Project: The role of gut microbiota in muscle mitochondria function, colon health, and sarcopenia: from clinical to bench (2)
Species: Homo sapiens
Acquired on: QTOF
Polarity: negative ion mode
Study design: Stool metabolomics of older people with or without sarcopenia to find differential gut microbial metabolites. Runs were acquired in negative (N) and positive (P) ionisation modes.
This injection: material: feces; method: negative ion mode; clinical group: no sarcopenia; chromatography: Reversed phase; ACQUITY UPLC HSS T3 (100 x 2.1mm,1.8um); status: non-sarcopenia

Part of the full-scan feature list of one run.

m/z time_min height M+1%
310.117 1.05 4.1e2 -
337.135 1.05 1.2e3 -
225.931 1.05 4.9e2 -
140.083 1.06 6.7e2 -
1036.990 1.06 3.2e2 -
93.046 1.08 1.2e3 -
137.036 1.08 1.0e3 -
122.894 1.08 4.3e2 -
955.968 1.08 2.5e2 -
257.819 1.09 1.4e3 -
221.846 1.09 1.3e3 -
143.865 1.09 1.3e3 -
166.098 1.09 7.5e2 -
203.104 1.09 7.1e2 -
164.836 1.10 1.5e3 -
255.822 1.10 1.5e3 -
125.874 1.10 9.5e2 -
127.871 1.10 7.2e2 -
177.845 1.10 6.5e2 -
176.837 1.10 6.1e2 -
187.109 1.10 9.2e2 -
94.981 1.10 2.5e2 -
244.129 1.11 6.6e2 -
190.071 1.11 6.1e2 -
173.093 1.11 5.6e2 -
134.047 1.12 1.5e3 -
148.043 1.12 1.4e3 -
94.031 1.12 1.3e3 -
300.119 1.12 1.1e3 -
133.051 1.12 1.1e3 -
217.119 1.12 9.6e2 -
256.093 1.12 9.2e2 -
204.087 1.12 8.8e2 -
187.071 1.12 8.0e2 -
314.136 1.12 7.5e2 -
205.071 1.12 7.3e2 -
386.094 1.12 6.9e2 -
368.084 1.12 6.9e2 -
313.140 1.12 6.7e2 -
323.098 1.12 6.6e2 -
305.087 1.12 6.6e2 -
204.052 1.12 5.9e2 -
289.140 1.12 5.8e2 -
140.010 1.12 5.6e2 -
356.143 1.12 5.4e2 -
201.052 1.12 5.2e2 -
258.105 1.12 4.5e2 -
288.118 1.12 4.2e2 -
290.087 1.12 4.1e2 -
207.087 1.12 4.0e2 -
212.057 1.12 3.8e2 -
232.084 1.12 3.7e2 -
231.099 1.12 3.6e2 -
214.071 1.13 1.2e3 -
170.046 1.13 1.2e3 -
245.114 1.13 1.2e3 -
82.954 1.13 1.1e3 -
143.046 1.13 1.1e3 -
100.077 1.13 9.8e2 -
359.123 1.13 8.1e2 -
191.056 1.13 7.6e2 -
174.077 1.13 7.4e2 -
286.096 1.13 7.3e2 -
189.040 1.13 6.7e2 -
233.067 1.13 6.3e2 -
335.119 1.13 6.0e2 -
302.135 1.13 5.8e2 -
215.056 1.13 5.6e2 -
201.038 1.13 5.5e2 -
244.080 1.13 4.4e2 -
234.098 1.13 4.3e2 -
108.046 1.13 4.2e2 -
303.119 1.13 4.1e2 -
353.108 1.13 3.9e2 -
260.077 1.13 3.9e2 -
235.080 1.13 3.8e2 -
242.068 1.13 3.7e2 -
112.041 1.13 3.3e2 -
175.061 1.13 3.3e2 -
227.065 1.13 3.1e2 -
292.103 1.14 1.3e3 -
230.067 1.14 1.0e3 -
254.071 1.14 5.2e2 -
231.135 1.14 4.9e2 -
287.078 1.14 4.5e2 -
257.069 1.14 4.3e2 -
159.030 1.14 3.8e2 -
279.038 1.15 1.2e3 -
294.084 1.15 7.1e2 -
142.051 1.15 6.2e2 -
169.018 1.15 5.3e2 -
154.051 1.15 5.2e2 -
281.036 1.15 4.6e2 -
319.062 1.15 3.7e2 -
97.961 1.15 3.6e2 -
288.072 1.15 2.9e2 -
156.067 1.15 3.4e2 -
110.024 1.15 3.4e2 -
198.088 1.15 3.3e2 -
88.989 1.15 3.2e2 -
178.037 1.16 9.1e2 -
206.997 1.16 3.6e2 -
317.098 1.17 3.8e2 -
165.912 1.17 3.5e2 -
201.088 1.17 3.3e2 -
173.082 1.18 7.5e2 -
260.023 1.18 7.3e2 -
259.130 1.18 7.2e2 -
203.056 1.18 6.4e2 -
191.002 1.18 4.6e2 -
161.045 1.19 1.2e3 -
288.068 1.19 5.4e2 -
229.035 1.19 5.0e2 -
113.025 1.19 1.1e3 -
109.042 1.19 4.2e2 -
210.088 1.19 2.7e2 -
184.062 1.20 1.3e3 -
298.103 1.20 5.1e2 -
182.046 1.20 3.4e2 -
185.046 1.20 3.2e2 -
134.047 1.22 3.8e2 -
232.028 1.23 6.5e2 -
128.018 1.23 6.0e2 -
236.078 1.23 5.4e2 -
206.021 1.23 5.1e2 -
221.987 1.24 4.8e2 -
219.012 1.24 3.1e2 -
99.009 1.24 9.8e2 -
285.880 1.24 9.2e2 -
120.038 1.24 6.6e2 -
239.071 1.24 5.3e2 -
296.007 1.24 4.1e2 -
271.925 1.24 3.3e2 -
194.082 1.25 1.4e3 -
241.884 1.25 1.0e3 -
164.058 1.25 7.0e2 -
240.994 1.25 5.7e2 -
119.035 1.25 4.4e2 -
249.903 1.25 3.6e2 -
124.040 1.25 3.1e2 -
215.056 1.25 2.9e2 -
125.874 1.26 1.4e3 -
277.860 1.26 8.0e2 -
261.054 1.26 3.9e2 -
210.940 1.26 3.7e2 -
195.769 1.26 2.5e2 -
279.857 1.27 7.1e2 -
243.882 1.28 5.7e2 -
263.043 1.29 5.7e2 -
218.066 1.29 4.3e2 -
89.025 1.29 2.6e2 -
227.067 1.29 1.5e3 -
135.031 1.29 1.3e3 -
303.050 1.29 9.1e2 -
391.937 1.29 5.2e2 -
365.043 1.29 4.4e2 -
108.021 1.29 3.2e2 -
353.928 1.29 2.8e2 -
330.068 1.30 8.6e2 -
173.045 1.30 5.1e2 -
389.905 1.30 4.7e2 -
351.931 1.30 4.3e2 -
387.908 1.30 4.0e2 -
288.066 1.30 3.7e2 -
59.015 1.30 3.1e2 -
153.032 1.31 1.3e3 -
214.018 1.31 7.5e2 -
150.042 1.31 6.7e2 -
125.002 1.31 4.3e2 -
184.062 1.31 3.8e2 -
142.050 1.31 3.6e2 -
165.042 1.32 5.6e2 -
229.071 1.33 3.2e2 -
983.990 1.33 2.9e2 -
327.130 1.34 1.1e3 -
227.904 1.34 5.5e2 -
340.150 1.34 4.9e2 -
110.985 1.34 2.9e2 -
141.018 1.34 3.4e2 -
153.067 1.34 2.8e2 -
326.124 1.35 5.0e2 -
225.931 1.35 4.5e2 -
222.952 1.35 3.6e2 -
87.009 1.35 3.6e2 -
220.846 1.35 2.9e2 -
205.071 1.36 4.4e2 -
88.041 1.36 2.3e2 -
271.930 1.37 5.4e2 -
311.088 1.37 5.2e2 -
275.022 1.37 4.3e2 -
124.891 1.37 4.2e2 -
195.933 1.37 3.1e2 -
189.858 1.37 3.0e2 -
955.970 1.37 2.8e2 -
232.975 1.37 2.6e2 -
147.067 1.39 1.5e3 -
103.921 1.39 9.0e2 -
235.954 1.39 6.2e2 -
239.066 1.39 5.8e2 -
171.066 1.39 4.4e2 -
